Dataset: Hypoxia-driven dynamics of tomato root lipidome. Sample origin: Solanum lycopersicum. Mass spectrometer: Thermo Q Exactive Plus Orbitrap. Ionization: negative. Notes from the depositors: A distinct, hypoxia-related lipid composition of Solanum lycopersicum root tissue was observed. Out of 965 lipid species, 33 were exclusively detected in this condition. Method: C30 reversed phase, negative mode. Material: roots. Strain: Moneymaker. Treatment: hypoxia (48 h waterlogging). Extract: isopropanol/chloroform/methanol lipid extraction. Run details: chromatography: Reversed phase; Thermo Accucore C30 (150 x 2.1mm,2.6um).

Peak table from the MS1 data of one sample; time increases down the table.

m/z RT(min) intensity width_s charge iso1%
161.8930 10.53 9.1e4 45 - -
574.4510 10.53 8.4e4 8 - -
770.4980 10.53 5.6e4 16 - -
112.9449 10.56 1.6e5 10 - -
112.9802 10.56 1.5e5 25 - -
115.8785 10.56 1.2e5 43 - -
127.0388 10.56 8.5e4 26 - -
158.9088 10.56 8.1e4 11 - -
100.9245 10.59 4.3e5 16 - -
810.5297 10.59 1.7e5 13 1 37
591.4302 10.59 1.3e5 10 - -
551.1990 10.59 9.9e4 14 - -
583.1362 10.59 7.0e4 24 1 40
116.8858 10.59 6.7e4 40 - -
101.9400 10.62 1.6e5 39 - -
629.1268 10.62 6.5e4 34 - -
401.3274 10.62 5.5e4 13 - -
883.4065 10.62 4.9e4 13 - -
597.1888 10.64 1.5e5 13 1 46
789.5166 10.64 1.3e5 8 1 65
112.9808 10.67 1.7e5 13 - -
160.8917 10.67 1.3e5 131 - -
156.8939 10.67 1.1e5 225 - -
119.9230 10.67 1.1e5 42 - -
784.5140 10.67 8.6e4 10 1 40
164.8945 10.67 7.5e4 123 - -
711.5057 10.67 6.5e4 18 1 57
843.5034 10.67 6.1e4 23 - -
180.8832 10.67 5.7e4 34 - -
134.8936 10.70 5.2e5 10 - -
117.9178 10.70 5.1e5 11 - -
772.5140 10.70 2.8e5 14 1 42
112.9803 10.70 1.9e5 27 - -
115.9153 10.70 1.3e5 23 - -
805.4872 10.72 8.1e4 10 - -
116.9314 10.72 7.7e4 31 - -
102.9306 10.75 1.7e5 56 - -
729.4716 10.75 1.2e5 10 1 36
158.8921 10.75 7.7e4 34 - -
200.8841 10.75 5.2e4 42 - -
767.4875 10.78 3.8e5 10 1 46
134.9206 10.78 2.4e5 56 - -
228.9055 10.78 1.2e5 26 - -
200.8510 10.78 9.3e4 39 - -
144.9167 10.78 8.8e4 31 - -
244.8487 10.78 7.6e4 8 - -
202.8568 10.78 6.7e4 21 - -
214.9088 10.78 6.2e4 40 - -
309.2074 10.78 5.7e4 49 - -
228.8535 10.78 5.0e4 39 - -
242.9057 10.78 4.9e4 39 - -
490.7861 10.80 5.3e4 29 - -
226.9782 10.86 3.4e5 48 - -
618.4777 10.86 2.8e5 18 1 42
162.8925 10.86 2.0e5 125 - -
160.9345 10.86 1.4e5 40 - -
332.8267 10.86 1.1e5 37 - -
206.8828 10.86 1.0e5 43 - -
144.9166 10.86 1.0e5 34 - -
176.9124 10.86 8.8e4 53 - -
112.9977 10.86 7.5e4 24 - -
842.5556 10.86 5.5e4 13 - -
778.5034 10.88 3.0e5 13 1 39
824.5455 10.88 1.9e5 11 1 57
159.9819 10.88 5.6e4 45 - -
331.8289 10.88 5.1e4 42 - -
322.7978 10.88 4.9e4 27 - -
259.9007 10.91 5.5e5 31 - -
199.8504 10.91 4.6e5 48 - -
118.9255 10.91 3.6e5 39 - -
303.8986 10.91 3.5e5 50 1 20
201.8585 10.91 3.0e5 34 - -
217.8536 10.91 2.1e5 6 - -
213.9102 10.91 2.1e5 50 - -
417.8760 10.91 1.7e5 21 1 23
128.9273 10.91 1.3e5 55 - -
210.9160 10.91 1.1e5 52 - -
274.8960 10.91 1.1e5 21 - -
214.8589 10.91 1.1e5 8 - -
144.9284 10.91 1.1e5 29 - -
148.9380 10.91 1.0e5 167 - -
116.9316 10.91 8.6e4 32 - -
682.4462 10.91 5.4e4 11 - -
115.9153 10.94 1.5e5 31 - -
115.9604 10.94 1.4e5 26 - -
112.9461 10.94 1.4e5 23 - -
115.9159 10.94 1.3e5 23 - -
257.9086 10.94 1.0e5 45 - -
144.9795 10.94 8.7e4 40 - -
115.9405 10.94 8.3e4 50 - -
144.8670 10.94 7.8e4 18 - -
314.8613 10.94 5.8e4 34 - -
722.4773 10.96 1.7e5 13 1 45
667.5314 10.96 1.1e5 8 1 44
113.9876 10.99 5.3e5 62 - -
567.3906 10.99 1.5e5 13 1 34
752.5240 10.99 1.2e5 8 1 41
144.9587 10.99 8.6e4 53 - -
957.5788 10.99 6.9e4 16 - -
115.8796 11.02 1.3e5 26 - -
793.5120 11.02 7.3e4 13 - -
717.4717 11.04 2.6e5 13 1 51
158.9097 11.04 8.1e4 35 - -
116.8864 11.04 7.7e4 32 - -
144.8653 11.04 7.2e4 55 - -
204.9399 11.04 5.8e4 43 - -
112.9803 11.07 1.7e5 36 - -
411.2209 11.07 9.7e4 10 - -
112.9977 11.07 9.0e4 19 - -
160.9174 11.10 2.9e5 53 - -
684.4617 11.10 2.4e5 15 1 47
744.5273 11.10 2.3e5 18 1 47
456.2187 11.10 1.1e5 10 1 42
564.4034 11.10 9.6e4 13 - -
248.9604 11.10 6.2e4 15 - -
696.4618 11.10 5.9e4 19 1 57
102.9364 11.10 5.3e4 16 - -
815.4987 11.12 3.0e5 17 1 49
841.5140 11.12 2.4e5 16 1 49
113.0230 11.12 2.4e5 14 - -
118.9352 11.12 1.9e5 56 - -
115.9594 11.12 1.3e5 15 - -
158.9813 11.12 1.2e5 19 - -
159.8929 11.12 1.2e5 61 - -
526.4482 11.12 1.1e5 15 - -
115.9228 11.12 1.1e5 56 - -
159.0392 11.12 9.3e4 10 - -
116.9680 11.12 8.6e4 37 - -
527.4525 11.12 7.4e4 10 - -
594.4352 11.12 7.1e4 10 1 40
652.4565 11.15 4.7e5 13 1 34
920.5958 11.15 4.6e5 16 1 52
112.9810 11.15 1.7e5 28 - -
794.4976 11.15 1.4e5 8 1 31
437.2059 11.15 8.8e4 23 1 31
623.4531 11.15 7.4e4 11 - -
203.8832 11.15 6.0e4 48 - -
736.4931 11.15 4.9e4 14 - -
819.5025 11.18 1.6e5 6 - -
725.5219 11.18 5.7e4 15 1 56
598.1913 11.18 5.7e4 15 - -
776.5537 11.21 2.9e5 17 1 46
193.9307 11.28 6.1e4 6 - -
710.4769 11.30 1.3e5 20 1 38
714.5087 11.33 4.9e4 9 - -
973.4744 11.34 8.8e4 16 1 71
112.9975 11.34 6.4e4 4 - -
764.5260 11.39 9.3e4 10 - -
972.4764 11.39 5.5e4 16 - -
239.0594 11.42 2.2e5 7 - -
313.0785 11.42 8.8e4 9 1 31
636.4250 11.42 7.9e4 12 1 33
165.0399 11.42 6.4e4 9 - -
223.0280 11.42 6.1e4 7 - -
117.9350 11.44 4.8e5 9 - -
887.5142 11.44 2.9e5 12 1 49
933.5044 11.45 2.7e5 8 1 64
112.9977 11.45 6.5e4 15 - -
113.0232 11.47 1.7e5 4 - -
109.2904 11.47 6.8e4 7 - -
575.4354 11.47 5.5e4 14 - -
115.8781 11.52 7.0e4 18 - -
789.5144 11.52 6.6e4 7 - -
100.9245 11.54 3.1e5 9 - -
158.9085 11.54 6.5e4 22 - -
330.8572 11.54 5.1e4 18 - -
756.4826 11.57 4.5e5 10 1 45
112.9802 11.57 1.8e5 25 - -
782.4985 11.57 1.5e5 10 1 64
303.8986 11.57 1.5e5 13 1 29
341.8574 11.57 1.4e5 11 - -
199.8505 11.57 1.3e5 13 - -
112.9875 11.57 1.1e5 19 - -
115.9152 11.57 9.5e4 23 - -
201.8585 11.57 8.7e4 11 - -
739.4567 11.57 7.9e4 16 1 52
336.8556 11.57 7.7e4 19 - -
257.9084 11.57 6.0e4 17 - -
343.8526 11.57 5.9e4 12 - -
333.8561 11.57 5.8e4 13 - -
178.9768 11.57 5.8e4 10 - -
334.8553 11.57 5.1e4 13 - -
146.9222 11.60 3.1e5 8 - -
113.0231 11.60 2.2e5 17 - -
226.9782 11.60 2.2e5 11 - -
342.8552 11.60 1.9e5 13 - -
259.9008 11.60 1.5e5 16 - -
160.9345 11.60 1.0e5 11 - -
115.9597 11.60 9.4e4 16 - -
206.8828 11.60 7.3e4 18 - -
161.8930 11.60 6.6e4 13 - -
210.9160 11.60 6.4e4 18 - -
116.9221 11.60 6.4e4 13 - -
144.9164 11.60 5.9e4 19 - -
116.9680 11.60 5.5e4 17 - -
204.8820 11.60 5.3e4 16 - -
765.4732 11.60 5.0e4 10 - -
113.9876 11.62 5.5e5 17 - -
100.9245 11.62 3.1e5 25 - -
130.9278 11.62 2.4e5 29 - -
112.9884 11.62 1.6e5 30 - -
551.1990 11.62 9.1e4 11 1 22
180.9727 11.62 8.5e4 14 - -
629.1263 11.62 6.0e4 13 - -
144.9277 11.62 6.0e4 57 - -
838.5245 11.62 5.6e4 13 - -
819.5014 11.65 3.9e5 8 1 39
740.5251 11.65 1.8e5 14 1 50
643.1789 11.65 1.7e5 21 1 52
112.9807 11.65 1.7e5 32 - -
765.5164 11.65 1.0e5 14 1 59
213.9102 11.65 9.7e4 19 - -
598.1918 11.65 9.1e4 8 - -
158.9688 11.65 8.9e4 11 - -
600.4671 11.65 8.6e4 8 1 32
118.9315 11.65 7.8e4 28 - -
134.9265 11.65 5.9e4 21 - -
116.9315 11.65 5.1e4 21 - -
885.4223 11.70 1.4e5 16 - -
561.4196 11.70 6.9e4 14 - -
369.3376 11.73 4.2e5 13 1 27
812.5454 11.73 2.0e5 18 1 53
791.5320 11.76 2.0e5 8 1 47
112.9456 11.78 1.2e5 30 - -
698.4772 11.81 5.2e5 16 1 47
836.4178 11.81 7.1e4 14 1 55
886.4227 11.81 6.8e4 16 - -
884.4234 11.81 6.5e4 14 - -
111.0074 11.81 5.8e4 148 - -
774.5295 11.88 4.1e5 14 - -
146.9225 11.88 3.3e5 17 - -
134.8934 11.91 4.3e5 28 - -
769.5033 11.91 3.9e5 8 1 41
383.2595 11.91 2.6e5 52 1 35
113.0240 11.91 6.9e4 16 - -
843.4132 11.91 4.9e4 12 - -
740.4875 11.94 2.7e5 12 1 53
829.5129 11.94 7.8e4 16 1 47
866.4280 11.94 5.5e4 10 - -
103.0387 11.97 1.6e5 373 - -
487.3796 11.97 1.6e5 13 1 35
340.2365 11.99 2.7e5 55 - -
158.9092 11.99 1.2e5 43 - -
115.8787 11.99 1.1e5 48 - -
144.9587 11.99 8.9e4 34 - -
848.4395 11.99 7.1e4 14 - -
861.4711 11.99 5.7e4 16 1 70
117.9178 12.02 4.4e5 37 - -
145.0495 12.02 3.8e5 258 - -
483.1961 12.02 1.3e5 16 1 37
119.9332 12.02 4.9e4 16 - -
780.5190 12.05 5.4e5 13 1 45
838.5616 12.05 4.2e5 11 1 44
754.5035 12.05 1.7e5 10 1 42
159.0407 12.05 1.0e5 20 - -
115.9607 12.05 9.4e4 35 - -
158.9110 12.05 8.2e4 32 - -
449.3643 12.05 6.1e4 19 - -
876.5287 12.05 4.8e4 13 - -
158.9814 12.07 1.4e5 35 - -
158.9800 12.07 9.8e4 37 - -
146.9380 12.07 7.8e4 27 - -
427.3432 12.07 5.3e4 10 - -
775.5333 12.10 3.8e5 19 1 42
748.5143 12.10 3.3e5 16 1 46
731.4872 12.10 2.0e5 14 1 48
870.5259 12.10 1.7e5 16 1 66
134.8935 12.13 5.4e5 29 - -
858.4681 12.13 4.1e5 16 1 57
815.4609 12.13 1.2e5 18 1 57
159.0387 12.13 1.0e5 35 - -
812.4617 12.13 8.3e4 11 - -
193.9309 12.13 7.0e4 16 - -
783.5992 12.13 7.0e4 13 1 46
158.9834 12.13 6.6e4 29 - -
830.4730 12.13 5.5e4 16 - -
997.6100 12.13 5.2e4 14 - -
115.9150 12.15 1.3e5 21 - -
158.9691 12.15 1.3e5 25 - -
117.9238 12.18 1.7e5 57 - -
134.9265 12.18 6.4e4 35 - -
115.9406 12.18 6.4e4 57 - -
100.9246 12.21 4.4e5 26 - -
160.9174 12.21 2.2e5 34 - -
597.1890 12.21 2.0e5 34 - -
112.9801 12.21 1.9e5 11 - -
437.2060 12.21 1.4e5 35 1 23
583.1371 12.21 9.2e4 18 1 32
144.9163 12.21 8.4e4 26 - -
407.1690 12.21 7.0e4 21 - -
117.9178 12.23 5.4e5 23 - -
724.4931 12.23 3.0e5 11 1 42
112.9804 12.23 1.9e5 18 - -
101.9228 12.23 1.2e5 38 - -
128.9274 12.23 1.2e5 30 - -
115.9228 12.23 9.5e4 30 - -
112.9896 12.23 8.0e4 37 - -
158.9898 12.23 6.9e4 30 - -
144.8656 12.23 6.8e4 35 - -
135.8936 12.23 6.7e4 45 - -
629.1269 12.23 6.2e4 23 1 63
116.9305 12.23 6.1e4 39 - -
116.9229 12.23 5.6e4 22 - -
115.9249 12.23 5.5e4 32 - -
134.9206 12.26 1.9e5 37 - -
213.9103 12.26 1.7e5 14 - -
221.8785 12.26 1.4e5 23 - -
160.9901 12.26 8.4e4 38 - -
161.8931 12.26 7.9e4 19 - -
417.8761 12.26 6.2e4 11 - -
200.8841 12.26 5.2e4 19 - -
146.9302 12.26 4.8e4 27 - -
342.8553 12.29 2.4e5 16 - -
173.9254 12.29 1.5e5 22 - -
156.8939 12.29 1.2e5 19 - -
551.1991 12.29 1.1e5 18 - -
184.8891 12.29 1.0e5 35 - -
210.9160 12.29 1.0e5 14 - -
333.8562 12.29 8.7e4 14 - -
261.9143 12.29 8.6e4 16 - -
203.8831 12.29 6.7e4 23 - -
343.8527 12.29 6.6e4 21 - -
158.8922 12.29 6.5e4 34 - -
795.5291 12.29 6.5e4 13 - -
159.9818 12.29 5.8e4 21 - -
144.9800 12.29 5.7e4 35 - -
144.8670 12.29 5.4e4 16 - -
226.9782 12.31 3.5e5 16 - -
796.5130 12.31 3.1e5 13 1 51
131.9145 12.31 2.3e5 37 - -
303.8987 12.31 2.3e5 13 1 25
770.4985 12.31 1.9e5 11 1 47
112.9458 12.31 1.8e5 16 - -
118.9352 12.31 1.6e5 35 - -
159.8929 12.31 1.5e5 19 - -
160.8917 12.31 1.4e5 21 - -
336.8558 12.31 1.3e5 13 - -
115.9155 12.31 1.3e5 30 - -
180.9727 12.31 9.7e4 18 - -
206.8828 12.31 9.6e4 16 - -
118.9315 12.31 9.2e4 30 - -
334.8549 12.31 9.0e4 13 - -
340.8597 12.31 8.7e4 16 - -
330.8571 12.31 8.2e4 11 - -
157.9000 12.31 8.1e4 16 - -
332.8267 12.31 7.9e4 13 - -
754.5394 12.31 7.9e4 11 1 42
176.9124 12.31 7.4e4 18 - -
116.8866 12.31 6.6e4 24 - -
335.8564 12.31 6.2e4 14 - -
260.8992 12.31 5.7e4 14 - -
490.7866 12.31 5.6e4 11 - -
130.9278 12.34 3.4e5 29 - -
259.9008 12.34 2.9e5 13 - -
118.9256 12.34 2.9e5 11 - -
199.8505 12.34 2.8e5 13 - -
112.9884 12.34 1.9e5 38 - -
136.8904 12.34 1.9e5 32 - -
341.8576 12.34 1.8e5 16 - -
112.9809 12.34 1.6e5 10 - -
102.9306 12.34 1.5e5 37 - -
256.9064 12.34 1.5e5 14 - -
201.8585 12.34 1.4e5 14 - -
101.9400 12.34 1.3e5 29 - -
160.9345 12.34 1.1e5 16 - -
127.0388 12.34 9.7e4 95 - -
257.9086 12.34 9.0e4 14 - -
119.9231 12.34 8.2e4 18 - -
198.8638 12.34 7.6e4 14 - -
228.9055 12.34 6.9e4 14 - -
274.8960 12.34 6.8e4 14 - -
338.8579 12.34 6.2e4 11 - -
779.4990 12.34 6.0e4 6 - -
666.4721 12.34 4.9e4 14 - -
145.9302 12.37 4.5e5 37 - -
206.9723 12.37 9.5e4 23 - -
113.0243 12.37 7.4e4 22 - -
204.8821 12.37 6.4e4 18 - -
794.5344 12.37 6.4e4 10 - -
578.4196 12.37 5.2e4 11 - -
575.4354 12.39 2.9e5 14 1 47
693.4750 12.39 1.6e5 8 1 46
190.9205 12.39 7.7e4 22 - -
164.8945 12.39 7.6e4 19 - -
643.4418 12.39 5.8e4 10 - -
817.5147 12.42 5.2e5 14 1 50
705.4717 12.42 1.8e5 13 1 36
750.5073 12.42 1.4e5 9 1 55
602.4829 12.42 9.6e4 6 1 29
728.4790 12.42 7.5e4 11 1 51
682.4878 12.42 6.0e4 8 - -
614.5007 12.42 5.5e4 11 1 54
116.9198 12.47 5.5e5 8 - -
975.4911 12.52 8.3e4 16 - -
974.4908 12.53 5.1e4 16 - -
803.5550 12.55 1.5e5 16 - -
767.5452 12.55 4.9e4 12 - -
976.4903 12.57 5.7e4 17 - -
790.5516 12.60 1.8e5 16 - -
826.6437 12.60 1.1e5 10 - -
